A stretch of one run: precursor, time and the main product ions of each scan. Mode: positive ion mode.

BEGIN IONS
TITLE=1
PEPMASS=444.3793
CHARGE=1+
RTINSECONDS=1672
108.1234 9
109.1002 12
156.0664 8
261.7058 11
300.3277 42
311.2941 100
388.2078 11
395.4855 9
426.4307 31
427.3430 24
END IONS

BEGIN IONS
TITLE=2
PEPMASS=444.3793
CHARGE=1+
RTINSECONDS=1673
206.1921 4
223.2551 17
224.1807 14
230.1689 5
238.1884 4
257.2982 9
296.1947 4
300.3698 35
307.2686 5
310.3249 5
311.2903 53
314.2091 5
318.3482 18
325.3645 11
328.3904 4
356.3398 18
371.2574 11
381.3403 5
384.3966 6
386.1931 16
387.3225 12
388.3298 30
399.3181 8
403.3161 6
409.1385 8
416.4938 4
426.4547 100
427.3371 58
END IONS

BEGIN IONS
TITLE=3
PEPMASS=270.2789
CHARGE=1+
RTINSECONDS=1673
186.1952 3
200.1383 2
228.2050 100
228.8954 3
252.2362 13
253.2131 7
270.2757 67
END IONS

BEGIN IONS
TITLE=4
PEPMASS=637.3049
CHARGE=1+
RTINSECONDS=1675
393.0837 5
525.1840 3
581.2950 100
619.4676 2
628.9904 10
END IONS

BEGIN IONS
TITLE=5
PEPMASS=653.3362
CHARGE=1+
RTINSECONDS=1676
171.2229 2
227.2305 5
255.1197 3
353.3144 2
367.3181 5
385.3092 4
391.2428 2
447.2621 6
541.3546 4
581.9354 3
593.7132 2
594.6359 3
595.5525 8
597.3631 100
598.3177 9
621.4229 6
635.4951 7
636.5700 3
END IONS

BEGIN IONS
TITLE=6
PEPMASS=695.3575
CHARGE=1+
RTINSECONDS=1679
311.3720 10
312.3898 9
338.1129 7
341.1342 5
477.3472 5
493.4500 5
503.4478 5
563.5738 9
565.7250 8
575.6146 5
583.4425 7
593.5394 9
594.4919 52
601.6279 4
608.6020 8
619.5671 6
621.4765 18
632.9522 6
633.6330 5
635.5666 24
637.4504 35
639.4376 28
659.7073 8
660.6326 10
676.7023 15
677.5419 45
678.5807 100
687.1002 5
END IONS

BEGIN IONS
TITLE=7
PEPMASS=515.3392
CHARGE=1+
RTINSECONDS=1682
109.1013 4
123.1164 3
149.0604 3
347.1412 4
347.2928 3
385.1947 4
402.2950 2
403.2035 21
403.3054 4
441.2548 34
443.3856 3
459.2663 100
497.3232 3
END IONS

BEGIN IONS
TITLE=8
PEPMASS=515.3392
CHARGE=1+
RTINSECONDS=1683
389.2311 2
403.3521 10
441.3456 17
455.4366 2
459.2819 100
469.4603 2
479.3742 2
480.2859 3
496.6775 5
497.3997 24
498.4244 7
END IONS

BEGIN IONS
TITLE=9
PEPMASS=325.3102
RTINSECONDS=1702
95.0853 14
97.1009 17
99.0799 4
109.1011 25
111.0804 4
111.1167 17
121.1008 8
123.1168 20
125.0958 8
125.1327 6
129.0912 4
135.1170 7
137.1326 9
139.1117 4
149.1324 14
151.1482 9
163.1480 10
165.1634 6
167.1432 5
177.1640 5
179.1802 3
181.1594 3
191.1800 5
205.1955 3
249.2604 3
289.2897 11
307.3005 15
325.3072 100
END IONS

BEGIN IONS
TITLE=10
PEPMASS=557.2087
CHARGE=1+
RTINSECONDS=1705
183.1739 12
274.2529 2
340.0938 11
538.5621 7
540.0820 100
548.7988 5
END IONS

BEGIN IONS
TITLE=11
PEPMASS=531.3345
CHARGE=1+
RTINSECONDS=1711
207.1606 3
239.1300 3
273.2959 2
324.1146 2
377.2639 8
397.0079 2
401.2856 6
405.2745 3
418.4158 4
419.4161 23
429.4990 3
431.4856 4
441.3784 8
443.3444 5
446.3817 27
457.4233 9
458.3122 5
469.6954 3
471.4241 5
473.5008 10
475.3139 100
485.5343 6
486.3864 3
496.3214 5
503.4934 4
512.8498 8
513.4846 72
514.3397 11
END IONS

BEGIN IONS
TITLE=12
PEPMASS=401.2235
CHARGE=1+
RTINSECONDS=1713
135.1789 2
149.0989 4
151.1953 2
191.1846 3
195.2218 4
205.2328 2
217.2694 3
219.2412 2
233.1753 4
247.1328 3
271.2130 4
275.3208 5
279.2809 2
289.2234 3
303.3460 3
311.3477 28
312.3410 10
327.2894 2
343.2978 3
345.2249 100
346.1986 8
353.3253 3
355.3914 5
365.3491 8
383.4098 33
384.2977 8
END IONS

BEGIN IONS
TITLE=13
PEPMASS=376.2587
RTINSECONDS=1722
97.1237 3
110.0701 9
111.1039 3
157.1089 3
219.2585 2
236.2070 64
250.1506 100
250.9283 3
293.2090 22
294.2310 2
302.3215 7
318.2803 3
320.3148 5
321.1727 25
341.2252 7
348.2846 2
358.3753 29
359.2042 18
END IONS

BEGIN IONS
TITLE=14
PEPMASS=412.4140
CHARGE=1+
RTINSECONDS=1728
207.2136 3
352.2981 5
356.3023 13
357.2945 5
367.3506 3
377.3032 4
394.3565 31
395.3287 100
END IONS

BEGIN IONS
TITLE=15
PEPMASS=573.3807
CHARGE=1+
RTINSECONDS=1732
325.2249 4
337.4187 4
380.3365 6
418.7466 4
429.7074 5
433.3026 6
435.3656 4
438.4175 4
443.4312 4
444.3836 6
452.7434 5
460.0839 6
461.3529 26
481.5365 4
485.3864 12
499.4417 5
513.4291 6
515.4445 18
517.4155 8
527.4462 5
537.4545 6
541.5432 5
554.6147 20
555.4973 65
556.5732 15
562.5245 6
564.2935 100
564.9188 17
END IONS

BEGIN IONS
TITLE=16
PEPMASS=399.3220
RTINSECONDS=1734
99.0805 11
109.1007 9
119.0321 3
121.0523 3
127.1116 5
143.0104 7
149.0597 4
149.0958 6
167.1494 3
183.1744 51
184.1780 24
199.0732 56
211.1940 3
211.2041 3
255.1752 4
267.1190 4
287.2031 5
299.1619 20
300.3278 4
315.1631 5
343.2628 13
380.3882 6
381.3154 12
381.3918 78
399.3256 100
END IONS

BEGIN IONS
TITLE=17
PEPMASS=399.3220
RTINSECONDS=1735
123.1570 3
155.2042 3
183.1212 9
184.0732 5
199.1132 14
231.2876 4
233.2617 3
245.1468 4
255.1938 6
268.9226 4
273.1824 8
283.0986 3
287.2941 3
297.2801 4
299.1508 76
301.3218 4
309.3273 5
315.2030 3
325.2938 3
343.2957 28
352.3812 5
353.3742 5
354.4380 4
357.2965 3
363.3205 4
371.3763 5
381.3788 100
382.3256 25
END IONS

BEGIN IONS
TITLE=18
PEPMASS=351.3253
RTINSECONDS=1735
95.0852 10
97.1009 11
109.1011 21
111.1167 11
113.0595 14
121.1010 4
123.0804 4
123.1169 20
125.0965 3
125.1328 4
135.1168 3
137.0962 5
137.1326 10
141.0911 4
149.1328 7
151.1483 9
155.1069 18
163.1474 4
165.1276 4
165.1639 9
183.1379 4
189.1637 4
275.2734 7
293.2832 15
309.3155 14
315.3055 5
333.3151 11
351.3232 100
END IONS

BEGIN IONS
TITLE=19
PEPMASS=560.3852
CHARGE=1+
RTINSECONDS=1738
102.1276 2
227.2007 8
228.2033 2
309.2755 3
336.2881 3
347.1388 4
403.2033 82
421.4009 29
448.4119 18
459.2660 100
515.3282 41
END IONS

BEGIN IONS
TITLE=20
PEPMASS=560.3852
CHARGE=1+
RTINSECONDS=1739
421.4351 11
448.4437 19
515.3565 100
542.5532 5
543.4509 5
END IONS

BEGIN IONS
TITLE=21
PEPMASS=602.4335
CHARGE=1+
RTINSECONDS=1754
283.2520 12
339.2775 19
411.4124 10
432.8592 12
455.3704 14
471.2870 15
473.5016 11
489.4670 14
490.4014 16
491.2497 18
496.0182 12
515.3587 79
516.3489 11
536.3661 12
539.2155 12
542.3000 14
543.5264 18
544.4645 24
545.4652 24
546.3879 20
547.3348 13
557.3590 16
566.4238 27
567.3197 28
584.4130 83
585.4478 100
593.7529 55
594.6221 16
END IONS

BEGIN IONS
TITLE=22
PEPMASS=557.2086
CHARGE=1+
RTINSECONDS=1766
183.1883 12
339.9499 9
371.2383 2
499.3940 4
501.3624 6
521.2837 3
538.6409 7
540.0139 100
549.1157 5
END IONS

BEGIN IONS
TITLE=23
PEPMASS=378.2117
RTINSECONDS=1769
99.1305 29
111.0979 11
113.1460 13
115.1109 13
123.1232 17
136.0739 7
137.1370 9
151.1147 6
157.1069 22
178.1925 9
237.2494 10
238.2050 10
248.2168 11
252.2184 7
262.1136 6
266.3258 11
294.2961 18
296.2608 9
304.3138 6
308.3622 27
318.2708 7
320.3252 9
321.3183 22
322.2133 49
334.3266 8
344.3648 6
360.3840 100
361.3290 88
END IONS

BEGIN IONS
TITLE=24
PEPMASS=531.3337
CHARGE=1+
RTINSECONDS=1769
109.1027 5
134.9966 5
187.8024 6
307.1107 6
312.9029 6
347.8634 6
363.1490 24
363.1649 25
418.2189 11
418.2935 6
419.1962 100
434.9125 6
475.2524 34
475.3092 10
480.5496 6
513.4703 7
END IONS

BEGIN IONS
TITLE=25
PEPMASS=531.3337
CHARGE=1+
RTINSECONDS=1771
391.3802 2
418.4054 4
419.2484 16
473.6956 9
474.4021 16
475.3206 100
485.3249 3
495.4575 3
512.6814 5
513.5320 29
514.4095 5
END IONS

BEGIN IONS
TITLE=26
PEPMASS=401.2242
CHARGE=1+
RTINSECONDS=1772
163.1466 2
191.2291 2
205.1456 4
233.2004 6
271.1581 2
275.1927 4
300.3324 6
301.3199 2
311.3228 12
327.2072 3
341.0357 2
343.4090 3
345.1878 100
346.2477 10
355.3027 7
359.0833 3
365.3082 6
382.4270 6
383.3225 49
384.2949 9
END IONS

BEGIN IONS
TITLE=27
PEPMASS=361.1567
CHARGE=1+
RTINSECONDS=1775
109.1468 3
111.1238 2
115.1245 3
123.0462 5
151.1600 6
165.2055 4
179.1981 4
191.2035 5
193.1605 3
207.1992 3
221.2718 3
235.1284 7
249.1664 2
263.1118 10
277.2385 7
305.1260 100
306.1854 3
307.1870 10
319.1013 12
343.2802 30
END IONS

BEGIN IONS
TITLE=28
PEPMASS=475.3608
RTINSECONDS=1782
109.1010 5
123.1169 2
139.0756 3
149.1326 3
151.1486 3
195.1381 100
196.1415 68
325.3104 20
326.3138 11
331.1909 4
332.1944 8
362.1613 5
363.1633 8
418.2211 10
419.2266 32
458.3364 5
475.3580 8
END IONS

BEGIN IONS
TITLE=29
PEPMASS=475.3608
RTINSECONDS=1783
325.3044 3
332.2642 2
418.2451 2
419.2240 14
457.4359 12
458.3215 100
END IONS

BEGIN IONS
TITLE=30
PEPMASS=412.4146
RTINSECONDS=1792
111.1048 3
123.1078 3
151.1204 2
261.2216 2
267.2837 3
283.2831 3
301.2841 8
310.3866 3
313.2791 2
349.3636 5
355.3206 3
356.2716 22
357.2895 4
366.3352 4
367.4010 3
376.3985 3
377.3278 4
393.8084 4
394.4135 43
395.3034 100
END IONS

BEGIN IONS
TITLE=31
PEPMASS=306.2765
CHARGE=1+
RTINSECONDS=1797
95.0959 10
127.0233 15
138.0109 22
149.0989 10
165.1584 35
169.9929 10
175.1557 7
179.0854 36
180.1232 35
185.1194 10
194.0945 26
207.2112 18
208.2661 14
220.1480 8
222.1210 11
225.0817 7
232.1134 46
243.2223 12
247.1234 18
251.1942 88
260.2519 18
264.3128 24
270.2964 44
271.2094 31
277.2155 7
278.3443 10
289.1624 100
290.3114 13
END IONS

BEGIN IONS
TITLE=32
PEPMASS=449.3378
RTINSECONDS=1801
111.1316 3
123.1625 8
137.1730 4
151.1925 5
165.0897 4
183.2120 4
221.0295 4
291.2940 3
293.1519 3
305.3393 3
307.1786 3
309.3208 3
323.3433 3
327.1763 3
337.4075 3
361.3885 3
375.3298 5
376.3864 3
389.3594 12
391.3315 14
392.4332 3
393.3152 11
405.4941 3
407.4389 3
413.3624 10
421.4154 3
431.3843 100
432.3477 8
END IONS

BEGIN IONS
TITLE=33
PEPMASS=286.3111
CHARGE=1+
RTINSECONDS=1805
226.2186 6
268.3287 100
269.2933 10
END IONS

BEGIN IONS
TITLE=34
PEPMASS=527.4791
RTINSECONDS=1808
307.1481 3
327.3154 2
341.3951 3
397.1574 2
453.2898 2
467.5012 4
469.5012 3
471.1386 10
481.4942 2
482.5448 3
491.5764 3
492.5091 3
509.4153 17
510.3514 17
519.0788 100
520.2533 2
END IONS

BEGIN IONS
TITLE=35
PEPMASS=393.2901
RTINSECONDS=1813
95.1190 5
113.1262 26
114.1135 20
137.1651 7
149.0159 74
150.0018 65
151.0433 49
167.0257 14
168.0248 14
169.0908 10
179.2187 4
233.2216 7
247.2845 3
251.2706 3
261.2074 7
262.1305 10
263.1366 11
279.1461 16
280.1509 61
281.1623 90
317.3450 4
333.3786 3
335.3031 30
337.3658 7
351.3823 5
357.4022 13
375.3843 88
376.2606 100
END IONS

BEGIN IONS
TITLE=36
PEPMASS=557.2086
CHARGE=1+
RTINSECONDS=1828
183.1506 17
340.0094 14
471.3437 3
483.3611 2
499.4874 5
500.4332 2
501.3223 12
515.4687 2
521.4254 3
538.5549 11
539.5634 37
540.1981 100
548.9341 9
END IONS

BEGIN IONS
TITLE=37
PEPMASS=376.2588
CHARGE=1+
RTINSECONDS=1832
97.1303 6
99.1220 12
113.1363 9
115.1475 5
135.1781 4
139.0561 4
148.0833 6
152.1673 4
157.1966 4
207.2228 5
209.2650 6
236.2832 5
250.2608 14
257.3179 5
275.3429 6
293.2104 61
294.2240 9
299.2726 5
302.2721 29
320.2626 24
321.1752 86
331.9813 5
340.3638 7
341.0885 20
345.2488 5
358.3224 100
359.2913 64
359.9766 7
END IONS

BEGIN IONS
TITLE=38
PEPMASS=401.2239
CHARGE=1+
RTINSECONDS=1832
289.0986 1
345.1618 24
365.3209 1
383.3309 2
401.2242 100
END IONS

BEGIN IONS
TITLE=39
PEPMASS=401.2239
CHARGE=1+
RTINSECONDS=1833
289.1545 3
311.3568 2
345.1913 100
346.1783 4
355.3392 3
365.3684 12
383.3054 26
384.3529 2
END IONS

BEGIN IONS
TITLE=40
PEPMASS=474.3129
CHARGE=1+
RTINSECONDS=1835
325.3256 10
331.1871 3
362.2356 10
418.2718 100
418.9795 4
457.3067 63
END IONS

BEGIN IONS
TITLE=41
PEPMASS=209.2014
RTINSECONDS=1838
113.1205 3
123.1628 2
139.0913 8
149.0362 81
151.0930 4
163.1567 4
167.0981 47
182.2093 6
190.1562 2
191.1005 100
END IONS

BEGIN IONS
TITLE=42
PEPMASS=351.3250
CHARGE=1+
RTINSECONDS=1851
95.0853 26
97.1010 25
109.1011 46
111.1168 18
113.0596 34
121.1011 10
123.0802 8
123.1169 43
137.0963 13
137.1326 37
141.0910 14
149.1326 11
151.1119 9
151.1483 19
155.1069 24
165.1276 10
165.1638 13
179.1432 10
179.1794 7
183.1381 33
197.1538 8
207.1745 8
249.2210 7
275.2739 10
293.2846 9
315.3055 9
333.3154 25
351.3217 100
END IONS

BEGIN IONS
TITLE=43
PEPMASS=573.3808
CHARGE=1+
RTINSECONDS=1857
287.3496 18
309.2208 2
310.8752 2
415.2411 2
419.3849 4
426.1603 4
455.2815 3
459.3123 4
460.3749 3
461.3809 10
485.5404 2
497.4840 3
512.7538 3
513.9907 3
515.3778 10
517.2299 15
527.5292 3
528.5199 2
529.3830 6
531.4203 3
537.5905 6
538.3407 5
554.6906 12
555.4043 100
556.4016 7
558.3078 4
564.2351 8
END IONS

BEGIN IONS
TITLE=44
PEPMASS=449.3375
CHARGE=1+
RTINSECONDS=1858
123.1211 7
149.0564 2
151.1671 3
163.1891 2
291.3033 3
297.1624 3
307.3372 4
319.3564 3
321.2642 3
375.3929 4
376.3467 2
379.2751 2
389.3763 10
391.4313 14
393.1605 16
403.3562 5
407.4138 3
413.4665 12
421.4141 4
431.3834 100
432.4008 4
END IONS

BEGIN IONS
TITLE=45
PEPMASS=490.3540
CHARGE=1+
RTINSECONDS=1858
97.0643 3
109.1014 4
123.0801 4
123.1169 3
135.0808 4
181.0875 3
191.1073 3
191.1445 3
205.1589 7
206.1631 9
233.1534 13
234.1569 16
235.1603 13
251.1641 10
252.1675 17
253.1696 9
287.1660 2
309.2787 5
321.1248 10
322.1277 11
354.0017 2
359.3160 3
377.1879 42
378.1911 100
431.3827 3
433.2508 4
434.2537 44
479.7794 3
END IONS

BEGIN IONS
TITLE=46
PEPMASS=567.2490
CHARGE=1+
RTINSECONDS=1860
184.2338 3
211.2449 8
284.2381 97
311.3784 13
312.3097 11
322.1016 14
323.2985 3
391.3979 3
435.2799 3
437.3255 5
449.4476 3
454.3741 6
465.3467 2
491.3903 4
493.4179 4
503.5770 4
506.6020 5
507.4364 21
508.5386 4
509.3678 6
510.4066 4
511.4195 14
521.5403 4
531.3447 4
532.5632 6
548.5350 13
549.5728 84
550.4097 100
END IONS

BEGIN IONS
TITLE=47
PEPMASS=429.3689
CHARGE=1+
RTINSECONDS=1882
123.1575 7
135.1401 7
149.1203 12
163.2142 10
233.1609 11
243.2393 7
261.2563 9
303.3032 8
307.3012 6
311.2649 14
317.2061 16
319.0299 8
327.2270 10
341.0444 55
342.1102 17
345.3130 8
355.3817 12
359.1421 20
371.3124 10
372.6555 13
373.3756 32
384.2732 12
394.4115 6
397.3859 9
401.4609 6
411.4650 100
412.3618 10
429.3699 53
END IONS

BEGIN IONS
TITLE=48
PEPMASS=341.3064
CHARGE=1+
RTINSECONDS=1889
81.0886 25
83.0485 13
95.0781 32
97.1087 34
109.0568 37
125.1393 10
127.1633 2
131.0916 4
135.1425 4
137.1619 15
151.1643 10
155.0835 4
163.1218 4
187.1498 4
209.2433 2
229.2184 3
235.1694 3
257.2614 3
265.3009 5
267.2390 57
267.8493 2
281.2786 4
285.2690 100
295.1315 4
299.3042 4
313.3257 10
323.2893 50
326.1016 3
END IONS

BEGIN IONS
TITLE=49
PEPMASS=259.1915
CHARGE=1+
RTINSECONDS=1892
102.0991 55
135.0806 100
149.0957 66
151.0685 58
174.0109 55
175.1099 67
182.9091 53
203.1066 95
218.1848 61
222.8215 70
236.1789 61
END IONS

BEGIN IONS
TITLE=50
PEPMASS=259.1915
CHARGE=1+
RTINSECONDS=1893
117.0242 2
122.9658 7
129.0284 44
146.1773 3
147.0581 100
149.1011 13
161.1519 13
173.2183 3
185.1345 7
189.2361 20
191.1826 2
195.1454 5
197.1839 8
199.1461 21
199.9167 10
203.1674 31
204.1205 7
211.1205 3
217.2230 19
218.7508 3
224.0233 10
231.2305 5
240.2166 4
242.1572 41
END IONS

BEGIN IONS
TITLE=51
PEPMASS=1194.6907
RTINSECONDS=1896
309.3444 23
364.2579 19
365.0511 7
394.3796 16
476.3744 15
505.2737 11
646.2156 9
814.7252 18
844.6830 9
869.9333 12
870.8228 14
909.8916 12
912.2328 22
914.5686 14
931.6160 9
957.6346 9
977.8895 30
984.6397 20
1037.8943 19
1046.5984 16
1049.7106 18
1107.6364 20
1130.9976 12
1132.0811 29
1137.8877 25
1158.9836 13
1177.0312 100
1177.8010 78
END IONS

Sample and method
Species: Homo sapiens
Instrument: LTQ Orbitrap Velos
Time: 48 h
Method: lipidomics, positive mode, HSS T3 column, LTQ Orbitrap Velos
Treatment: mock infection
Material: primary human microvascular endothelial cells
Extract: MPLEx chloroform phase (lipids)
Project: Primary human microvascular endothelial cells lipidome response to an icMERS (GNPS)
